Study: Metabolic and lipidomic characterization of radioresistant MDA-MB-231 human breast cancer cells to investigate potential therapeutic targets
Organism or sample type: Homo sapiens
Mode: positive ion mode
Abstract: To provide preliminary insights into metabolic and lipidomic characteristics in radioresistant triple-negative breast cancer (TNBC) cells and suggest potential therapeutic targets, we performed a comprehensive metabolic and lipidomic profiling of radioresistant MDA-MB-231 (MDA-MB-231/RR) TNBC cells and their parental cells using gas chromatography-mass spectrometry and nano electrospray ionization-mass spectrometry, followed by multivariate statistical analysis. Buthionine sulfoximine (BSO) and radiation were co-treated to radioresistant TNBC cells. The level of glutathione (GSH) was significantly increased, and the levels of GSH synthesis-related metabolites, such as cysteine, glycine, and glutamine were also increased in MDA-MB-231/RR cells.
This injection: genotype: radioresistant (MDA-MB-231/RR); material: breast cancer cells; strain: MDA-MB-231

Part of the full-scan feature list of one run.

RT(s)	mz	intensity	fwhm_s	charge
27	594.2	2.9e4	3	-
27	831.4	2.3e4	2	-
27	615.0	2.1e4	11	-
27	671.5	1.9e4	5	-
27	574.9	1.9e4	1	-
27	1054.9	1.6e4	3	-
27	828.5	1.6e4	1	-
27	895.1	3.2e4	5	-
27	789.8	2.8e4	3	-
27	508.8	2.6e4	2	-
27	744.4	2.5e4	4	-
27	815.5	2.4e4	2	-
27	734.0	1.7e4	3	-
27	688.1	1.7e4	1	-
27	784.0	1.7e4	1	-
27	1169.5	1.7e4	1	-
27	585.1	3.3e4	7	-
27	815.3	2.9e4	6	1
27	797.1	2.4e4	15	-
27	686.2	2.3e4	5	-
27	780.5	2.0e4	12	-
27	836.6	1.7e4	2	-
27	730.4	1.7e4	6	-
27	577.5	1.9e4	4	-
27	779.1	1.6e4	1	-
27	768.5	2.6e4	2	-
27	833.2	2.3e4	7	-
27	809.4	2.1e4	11	-
27	1039.2	1.9e4	4	-
27	1035.4	1.9e4	2	-
27	614.1	1.6e4	2	-
27	800.1	3.1e4	2	-
27	703.4	2.7e4	5	-
27	641.1	2.2e4	10	-
27	1168.2	2.1e4	4	-
27	772.9	1.8e4	13	-
27	591.0	1.8e4	11	-
27	794.5	1.8e4	14	-
27	813.5	1.7e4	8	-
28	626.9	2.4e4	6	1
28	703.2	2.1e4	1	-
28	776.9	1.8e4	5	-
28	565.1	1.8e4	4	-
28	591.8	1.8e4	7	-
28	686.5	1.7e4	1	-
28	580.2	1.7e4	4	-
28	686.9	2.9e4	1	-
28	796.3	2.5e4	1	-
28	763.1	1.8e4	2	-
28	766.3	1.6e4	2	-
28	1043.1	1.6e4	2	-
28	758.7	3.4e4	1	-
28	611.8	2.8e4	10	-
28	576.7	2.7e4	15	-
28	590.6	2.0e4	5	-
28	716.3	2.0e4	3	-
28	1038.0	1.8e4	4	-
28	795.4	1.8e4	4	-
28	719.9	1.7e4	1	-
28	830.9	1.7e4	3	-
28	834.1	2.6e4	10	-
28	624.9	2.4e4	2	-
28	1169.2	1.9e4	6	-
28	747.4	1.9e4	6	-
28	586.4	1.8e4	3	-
28	842.8	1.7e4	3	-
28	768.4	3.6e4	3	-
28	676.0	1.9e4	5	1
28	944.0	1.8e4	4	-
28	1058.9	1.6e4	1	-
28	1038.2	2.2e4	5	-
28	685.2	2.0e4	4	-
28	608.5	3.4e4	8	-
28	775.1	2.6e4	8	-
28	774.5	2.5e4	4	1
28	750.4	2.0e4	8	-
28	1020.0	1.9e4	7	1
28	616.3	1.8e4	1	-
28	684.1	2.4e4	3	-
28	985.0	2.3e4	3	-
28	798.6	2.3e4	9	-
28	794.5	2.1e4	13	-
28	795.2	2.1e4	3	-
28	1033.8	2.1e4	3	-
28	910.8	1.7e4	4	-
28	628.6	1.6e4	1	-
29	734.5	3.5e4	3	-
29	608.9	3.2e4	7	-
29	797.5	2.1e4	5	-
29	687.4	1.8e4	1	-
29	768.4	2.5e4	6	-
29	744.5	2.4e4	5	-
29	598.7	2.0e4	9	-
29	1042.8	1.8e4	8	-
29	638.9	1.8e4	3	-
29	828.2	1.8e4	5	1
29	1015.3	1.7e4	2	-
29	641.7	1.6e4	2	-
29	805.3	3.5e4	5	-
29	817.4	3.0e4	6	-
29	1036.8	2.5e4	5	-
29	746.2	2.4e4	1	-
29	769.5	2.3e4	4	-
29	623.2	1.7e4	3	-
29	591.3	1.6e4	3	-
29	703.0	2.2e4	2	-
29	522.7	2.2e4	6	-
29	791.3	2.2e4	4	-
29	735.5	2.1e4	3	-
29	810.4	2.1e4	5	-
29	774.0	1.8e4	1	-
29	794.7	1.6e4	2	-
29	785.6	3.3e4	2	-
29	823.1	2.7e4	8	-
29	796.9	2.3e4	17	1
29	735.5	2.1e4	9	-
29	732.0	2.0e4	2	-
29	640.7	1.9e4	6	-
29	845.7	1.6e4	1	-
29	623.7	1.6e4	2	-
29	762.4	2.9e4	13	-
29	537.1	2.2e4	5	-
29	1035.3	2.0e4	1	-
29	792.3	2.0e4	3	-
29	1015.5	1.9e4	5	-
29	533.1	1.7e4	7	-
29	631.2	1.6e4	3	-
29	793.3	1.6e4	3	-
29	720.8	2.8e4	2	1
29	685.2	2.6e4	3	-
29	627.1	2.2e4	7	-
29	504.5	2.2e4	4	-
29	987.5	1.8e4	2	-
29	576.2	1.8e4	2	-
29	749.6	1.6e4	1	-
29	684.1	2.6e4	4	-
29	628.1	2.1e4	2	-
29	615.1	2.0e4	3	-
29	783.4	1.9e4	7	-
29	1032.4	1.9e4	3	-
29	843.1	1.9e4	5	-
29	772.6	1.8e4	5	-
29	828.0	1.7e4	1	-
29	1044.8	1.6e4	2	-
29	642.1	2.1e4	10	1
29	778.2	1.6e4	4	-
30	532.1	3.1e4	6	-
30	821.2	2.8e4	1	-
30	815.2	2.7e4	4	-
30	624.9	2.4e4	8	-
30	835.1	2.2e4	6	-
30	798.4	2.1e4	11	-
30	832.2	3.1e4	8	-
30	759.9	3.1e4	1	-
30	784.4	2.7e4	2	-
30	985.2	2.5e4	6	-
30	835.9	2.2e4	0	-
30	705.1	2.0e4	2	-
30	670.6	1.9e4	4	-
30	632.8	1.7e4	4	-
30	920.7	1.7e4	7	-
30	593.0	3.1e4	7	-
30	799.9	2.9e4	4	-
30	609.7	2.8e4	7	-
30	612.3	2.4e4	15	-
30	811.4	2.3e4	6	-
30	757.8	2.1e4	3	-
30	671.3	2.0e4	3	-
30	734.9	1.9e4	1	-
30	1061.4	1.8e4	2	-
30	1036.5	3.3e4	2	-
30	676.0	2.3e4	5	-
30	579.8	2.2e4	13	-
30	746.9	2.2e4	2	-
30	718.2	1.9e4	3	-
30	643.2	1.8e4	3	-
30	780.5	1.6e4	3	-
30	733.4	3.0e4	4	-
30	578.3	2.7e4	2	-
30	718.5	2.6e4	9	1
30	522.9	2.2e4	4	-
30	796.3	2.1e4	8	-
30	688.0	1.9e4	8	-
30	1041.8	1.9e4	9	-
30	822.3	1.8e4	1	-
30	777.2	1.8e4	6	-
30	792.5	1.7e4	1	-
30	1072.8	1.7e4	1	-
30	813.5	1.7e4	4	-
30	770.5	1.6e4	6	-
30	820.5	3.5e4	4	-
30	785.3	3.4e4	4	-
30	597.1	2.3e4	2	-
30	596.3	2.2e4	5	-
30	834.7	2.1e4	5	-
30	791.4	1.6e4	2	-
30	1034.8	2.3e4	10	-
30	599.0	2.1e4	8	-
30	830.6	2.1e4	3	-
30	533.1	1.9e4	7	-
